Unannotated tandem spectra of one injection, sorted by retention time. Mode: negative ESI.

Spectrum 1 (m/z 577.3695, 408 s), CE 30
122.9752:4.7
125.0239:6.6
148.9911:7.2
152.9859:11.6
164.9860:23.8
182.9966:5.3
206.9966:10.3
225.0074:100.0
243.0180:10.0
277.2171:13.3
299.0443:23.6

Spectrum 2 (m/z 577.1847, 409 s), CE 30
125.0239:6.9
148.9911:7.3
152.9862:11.8
164.9860:23.8
182.9966:5.2
206.9969:10.2
225.0077:100.0
243.0181:8.3
277.2175:13.1
299.0442:21.6

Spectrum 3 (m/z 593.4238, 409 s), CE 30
152.9954:100.0
223.0011:17.9
241.0121:37.5
277.2176:80.2
315.0489:36.5

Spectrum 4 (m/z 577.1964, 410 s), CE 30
125.0240:7.2
148.9910:8.5
152.9860:11.9
164.9859:26.8
182.9968:4.2
206.9970:10.5
225.0076:100.0
243.0184:9.1
277.2174:12.8
299.0445:23.3

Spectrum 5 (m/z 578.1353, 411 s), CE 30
122.9748:5.3
125.0238:7.6
148.9913:8.2
152.9861:12.2
164.9861:23.7
165.9890:5.6
206.9969:9.3
225.0077:100.0
226.0109:32.4
243.0178:5.5
277.2175:5.5
278.2210:6.4
299.0441:21.5
300.0468:8.8

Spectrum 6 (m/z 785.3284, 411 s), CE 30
100.9333:68.4
130.9439:100.0
577.2776:17.0

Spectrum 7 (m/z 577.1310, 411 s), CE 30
122.9749:4.3
125.0241:6.7
148.9910:8.7
152.9862:10.3
164.9860:26.6
206.9967:10.0
225.0074:100.0
243.0172:4.9
277.2175:11.4
299.0445:22.0

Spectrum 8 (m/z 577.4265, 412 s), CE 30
125.0243:7.6
134.9752:4.4
148.9910:8.2
152.9860:10.9
164.9861:27.7
206.9966:8.8
225.0074:100.0
243.0182:4.8
277.2173:10.5
299.0446:22.6

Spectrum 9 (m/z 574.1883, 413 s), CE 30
100.9331:44.8
164.9039:42.1
205.9316:58.3
206.9149:32.9
279.2348:72.3
299.0393:37.8
400.2276:70.1
464.1340:50.3
465.1383:82.0
466.1479:91.2
483.1485:100.0
538.1688:46.9
574.1812:56.7

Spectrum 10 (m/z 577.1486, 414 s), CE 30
125.0239:7.2
134.9752:5.0
148.9910:8.0
152.9862:11.5
164.9860:26.3
206.9972:11.1
225.0076:100.0
277.2178:10.7
299.0442:26.1
577.1437:9.6

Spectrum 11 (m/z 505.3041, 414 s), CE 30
113.0239:15.9
249.0598:7.7
255.2330:100.0
267.0708:9.6
277.2173:33.8
279.2334:5.0
280.2362:13.7
505.3025:18.8

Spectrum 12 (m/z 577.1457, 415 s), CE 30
125.0242:8.4
134.9750:5.7
148.9908:7.7
152.9858:11.5
164.9861:29.1
206.9966:11.8
225.0075:100.0
277.2173:12.2
299.0446:24.7
577.1519:9.6

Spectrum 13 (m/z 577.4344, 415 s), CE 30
122.9752:4.5
125.0241:9.6
134.9756:5.3
148.9910:7.7
152.9859:13.0
164.9862:32.7
206.9972:10.5
225.0076:100.0
277.2173:11.0
299.0441:26.3
577.4366:17.8

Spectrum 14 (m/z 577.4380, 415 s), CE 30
122.9755:4.5
125.0239:7.8
134.9756:5.8
148.9911:8.8
152.9856:11.0
164.9860:33.3
206.9966:13.3
225.0076:100.0
277.2173:11.5
299.0446:30.1
577.4319:6.3
577.4464:14.1

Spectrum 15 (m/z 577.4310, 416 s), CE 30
122.9753:4.0
125.0238:7.2
134.9755:4.5
148.9906:7.9
152.9861:11.0
164.9860:26.9
206.9969:10.4
225.0074:100.0
277.2169:8.7
299.0442:27.7
577.4394:16.7

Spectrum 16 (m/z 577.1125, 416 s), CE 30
125.0241:8.3
148.9913:7.3
152.9859:10.7
164.9860:31.0
206.9967:11.9
225.0075:100.0
277.2172:10.4
299.0442:27.2

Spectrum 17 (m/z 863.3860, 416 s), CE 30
152.9948:74.4
171.0051:7.2
173.0448:13.2
179.0372:11.7
335.0748:11.5
431.2227:100.0
483.3157:7.4
513.1017:8.0
527.3036:8.4
701.3561:97.5
863.3839:38.8

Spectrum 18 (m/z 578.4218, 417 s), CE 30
125.0242:7.1
134.9752:5.1
148.9916:5.3
152.9866:16.0
164.9861:29.3
165.9871:5.7
206.9973:7.9
225.0076:100.0
226.0115:30.7
277.2185:5.0
278.2202:8.8
299.0439:18.9
300.0481:12.7

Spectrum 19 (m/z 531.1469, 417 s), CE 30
178.8844:100.0
196.8951:13.2

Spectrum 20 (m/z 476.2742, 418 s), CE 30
152.9941:11.0
154.9988:5.6
171.0058:10.3
173.0102:6.6
196.0382:6.5
279.2335:100.0
402.2290:5.9
476.2672:24.3

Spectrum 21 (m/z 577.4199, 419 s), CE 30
122.9755:4.1
125.0241:8.9
148.9907:5.6
152.9853:11.2
164.9856:28.5
206.9962:8.5
225.0074:100.0
277.2174:7.8
299.0439:27.4
409.2966:5.5
577.4127:22.2

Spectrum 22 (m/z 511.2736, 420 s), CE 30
275.2017:17.8
511.2745:100.0

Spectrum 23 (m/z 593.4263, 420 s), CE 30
152.9955:52.5
223.0016:4.9
241.0118:49.7
277.2175:100.0
315.0484:28.9
413.2113:11.3

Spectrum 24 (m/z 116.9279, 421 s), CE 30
100.9254:100.0

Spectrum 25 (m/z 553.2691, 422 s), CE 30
225.0059:21.0
553.2687:100.0

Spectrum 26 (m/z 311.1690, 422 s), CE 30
149.0968:42.2
183.0113:100.0
184.0186:9.2
197.0280:8.7
311.1701:54.0

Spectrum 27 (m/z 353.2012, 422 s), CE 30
122.9753:10.9
135.0453:10.9
353.2021:100.0

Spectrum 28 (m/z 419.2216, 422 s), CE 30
152.9937:20.4
251.2018:100.0

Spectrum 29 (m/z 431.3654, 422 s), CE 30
152.9955:100.0

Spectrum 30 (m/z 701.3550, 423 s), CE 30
173.0453:100.0
701.3567:53.5

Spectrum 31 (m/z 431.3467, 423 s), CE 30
152.9954:100.0

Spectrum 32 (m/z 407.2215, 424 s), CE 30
152.9955:100.0

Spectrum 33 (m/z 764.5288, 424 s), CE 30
313.8126:23.2
563.6531:100.0
764.5327:83.2

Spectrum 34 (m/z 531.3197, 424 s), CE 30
162.8879:8.7
178.8854:100.0
281.2486:65.1

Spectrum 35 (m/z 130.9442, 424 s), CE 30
100.9328:100.0

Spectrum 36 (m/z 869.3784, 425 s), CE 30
215.0562:24.2
351.0726:75.5
491.3814:8.5
517.2960:18.6
592.5356:9.5
869.3735:100.0

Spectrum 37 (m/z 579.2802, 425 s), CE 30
225.0054:8.4
257.5685:1.2
411.3115:3.4
579.2787:100.0

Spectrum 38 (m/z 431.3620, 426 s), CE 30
152.9954:100.0

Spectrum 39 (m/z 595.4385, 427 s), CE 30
152.9955:100.0
223.0018:15.7
241.0119:43.9
259.0225:5.9
279.2333:89.2
315.0490:37.4

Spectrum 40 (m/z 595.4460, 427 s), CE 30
152.9955:100.0
223.0012:17.0
241.0116:35.8
279.2331:92.2
279.3337:5.7
315.0484:35.7

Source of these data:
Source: Ipomoea batatas
Instrument: Shimadzu LCMS-9030
Method: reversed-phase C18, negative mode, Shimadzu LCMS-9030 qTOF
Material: leaves
Extract: 80% methanol
Strain: Jane
Sample: chromatography: Reversed phase; Shim pack Velox C18 (100 x 2.1 mm, 2.7 um); number: 4
Data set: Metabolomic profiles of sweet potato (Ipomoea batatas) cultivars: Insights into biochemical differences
